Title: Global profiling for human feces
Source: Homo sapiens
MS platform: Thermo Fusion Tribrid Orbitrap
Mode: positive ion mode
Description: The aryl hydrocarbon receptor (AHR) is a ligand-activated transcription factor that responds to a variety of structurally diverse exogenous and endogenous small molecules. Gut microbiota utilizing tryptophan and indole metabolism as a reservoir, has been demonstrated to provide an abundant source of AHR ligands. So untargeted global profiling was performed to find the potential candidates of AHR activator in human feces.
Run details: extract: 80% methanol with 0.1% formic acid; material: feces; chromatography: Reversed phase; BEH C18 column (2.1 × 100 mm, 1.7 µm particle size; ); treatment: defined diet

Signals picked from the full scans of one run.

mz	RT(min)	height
377.2798	10.64	1.2e5
289.1798	10.64	8.8e4
79.0182	10.66	2.5e5
217.1223	10.66	7.4e4
301.2010	10.68	9.8e5
323.1829	10.68	9.6e5
237.1849	10.68	8.4e5
219.1744	10.68	8.3e5
201.1638	10.68	6.8e5
95.0858	10.68	4.0e5
109.1014	10.68	2.8e5
339.1568	10.68	2.2e5
135.1170	10.68	2.1e5
335.1853	10.68	1.2e5
170.0777	10.68	1.1e5
221.1900	10.68	7.5e4
607.3130	10.69	2.8e5
353.2475	10.69	1.4e5
407.2793	10.71	3.2e5
371.2581	10.71	2.5e5
389.2687	10.71	2.5e5
412.2153	10.73	4.1e5
277.2162	10.75	2.4e5
411.2895	10.75	1.2e5
383.2946	10.77	1.5e5
401.3052	10.77	1.5e5
365.2840	10.77	1.2e5
419.3157	10.77	1.1e5
428.2702	10.77	1.0e5
437.3262	10.83	1.3e5
611.3445	10.83	1.3e5
337.2373	10.83	1.0e5
387.2742	10.85	9.1e5
295.2268	10.85	5.9e5
427.2668	10.85	5.6e5
369.2637	10.85	1.4e5
593.3338	10.85	1.2e5
443.2407	10.85	8.6e4
395.2428	10.85	8.0e4
333.1697	10.85	7.0e4
421.3060	10.88	1.4e5
341.2475	10.88	7.3e4
328.1417	10.90	1.2e5
277.1910	10.92	9.8e4
353.2475	10.94	1.0e5
259.1727	10.96	2.4e5
277.1834	10.96	1.7e5
327.2166	10.96	1.1e5
362.2883	10.96	7.8e4
181.1224	10.98	3.6e5
199.1329	10.98	7.7e4
416.2465	11.00	1.2e5
361.2849	11.02	3.3e5
90.5261	11.02	3.1e5
125.9864	11.04	1.8e5
275.2006	11.11	5.0e5
293.2111	11.11	3.1e5
247.1727	11.11	1.3e5
319.1904	11.11	9.4e4
383.3261	11.11	9.3e4
365.3163	11.11	8.5e4
228.1958	11.13	4.2e5
303.2319	11.13	1.3e5
175.1482	11.13	7.9e4
158.1541	11.15	9.8e5
81.5209	11.15	9.5e5
132.0809	11.19	1.1e5
408.1555	11.22	1.2e5
90.0087	11.22	7.7e4
482.3478	11.24	8.1e4
367.2117	11.29	7.2e4
263.2005	11.31	7.0e4
369.2425	11.33	6.9e4
436.2232	11.36	2.8e5
327.2166	11.36	1.1e5
149.0962	11.38	2.3e5
305.2111	11.38	1.0e5
339.2682	11.42	1.2e5
349.2010	11.42	9.7e4
433.3313	11.42	7.2e4
225.1961	11.42	7.2e4
158.9614	11.46	2.2e5
251.1642	11.46	1.7e5
91.0089	11.46	8.3e4
317.2111	11.48	2.0e5
335.2217	11.48	1.3e5
299.2005	11.48	7.7e4
415.3206	11.53	1.2e5
397.3104	11.53	1.1e5
468.3685	11.53	7.7e4
315.1955	11.55	6.4e5
448.3059	11.55	2.1e5
287.2005	11.55	9.2e4
371.2582	11.57	5.0e5
353.2475	11.57	2.6e5
389.2687	11.57	2.6e5
333.2060	11.57	1.3e5
373.1986	11.57	1.2e5
443.3479	11.59	2.4e5
303.2318	11.63	1.5e5
341.2475	11.63	1.2e5
289.2162	11.63	9.5e4
359.2580	11.63	9.2e4
301.2162	11.65	3.4e5
319.2267	11.65	1.9e5
458.1567	11.67	1.1e5
465.2832	11.71	9.0e4
443.3003	11.73	1.0e5
433.2948	11.75	9.1e4
309.2060	11.77	1.4e5
327.2165	11.77	8.1e4
391.2843	11.79	2.8e5
327.2682	11.79	2.0e5
385.3101	11.81	1.5e5
403.3207	11.81	7.6e4
423.3218	11.82	1.0e6
277.1798	11.82	3.3e5
405.3112	11.82	1.9e5
387.2531	11.82	1.0e5
369.2425	11.82	7.5e4
482.3478	11.84	3.3e5
411.2894	11.84	2.2e5
447.3106	11.84	1.8e5
149.0234	11.84	1.7e5
429.3000	11.84	1.4e5
91.0088	11.84	9.3e4
430.2702	11.86	1.3e5
381.3110	11.86	1.2e5
193.1223	11.92	5.6e5
211.1328	11.92	5.5e5
229.1434	11.92	2.5e5
147.1169	11.92	2.4e5
165.1275	11.92	9.3e4
355.2631	11.94	7.2e5
426.3213	11.96	1.2e5
160.1333	11.96	1.1e5
82.0140	11.96	6.9e4
722.4493	11.98	2.2e5
467.3003	11.98	8.9e4
274.2741	11.98	8.4e4
249.1485	12.00	8.5e4
425.2898	12.02	1.2e5
597.3655	12.04	1.2e5
187.1480	12.04	7.6e4
205.1587	12.05	8.1e4
327.2682	12.09	6.6e5
357.2788	12.09	3.1e5
337.2525	12.09	2.3e5
309.2577	12.09	2.0e5
315.2319	12.09	1.5e5
361.2373	12.09	1.5e5
401.2799	12.09	1.1e5
413.2669	12.09	1.1e5
469.3161	12.09	9.6e4
363.2530	12.09	8.8e4
215.1794	12.09	8.0e4
178.2798	12.09	7.5e4
453.3211	12.09	7.3e4
381.2636	12.09	6.9e4
221.1536	12.11	2.7e5
319.1904	12.11	1.9e5
423.2742	12.11	8.9e4
449.2898	12.11	8.8e4
293.2111	12.13	5.4e5
311.2217	12.13	3.5e5
414.3004	12.13	2.3e5
329.2323	12.13	2.2e5
351.2144	12.13	1.6e5
436.2340	12.13	1.0e5
455.3158	12.13	8.4e4
473.3262	12.13	7.6e4
423.3216	12.17	2.3e5
91.0089	12.21	1.3e5
419.2903	12.21	1.1e5
437.3017	12.21	7.0e4
286.1438	12.23	2.1e5
451.3055	12.23	1.5e5
189.1274	12.23	1.5e5
239.1642	12.23	1.2e5
203.1431	12.23	1.2e5
491.2986	12.23	8.9e4
427.2843	12.23	8.7e4
421.2577	12.23	8.0e4
445.2950	12.23	7.8e4
493.3155	12.23	7.5e4
379.2480	12.23	6.9e4
223.1693	12.25	2.1e5
463.3055	12.26	1.2e5
272.2584	12.30	1.3e6
317.1747	12.30	9.6e5
479.3368	12.30	1.1e5
477.3212	12.30	9.2e4
495.3317	12.30	8.7e4
209.1172	12.32	2.3e5
461.2899	12.32	1.3e5
532.3482	12.32	7.7e4
443.2792	12.32	7.3e4
91.0088	12.34	1.4e5
398.2414	12.36	3.8e5
414.2154	12.36	1.3e5
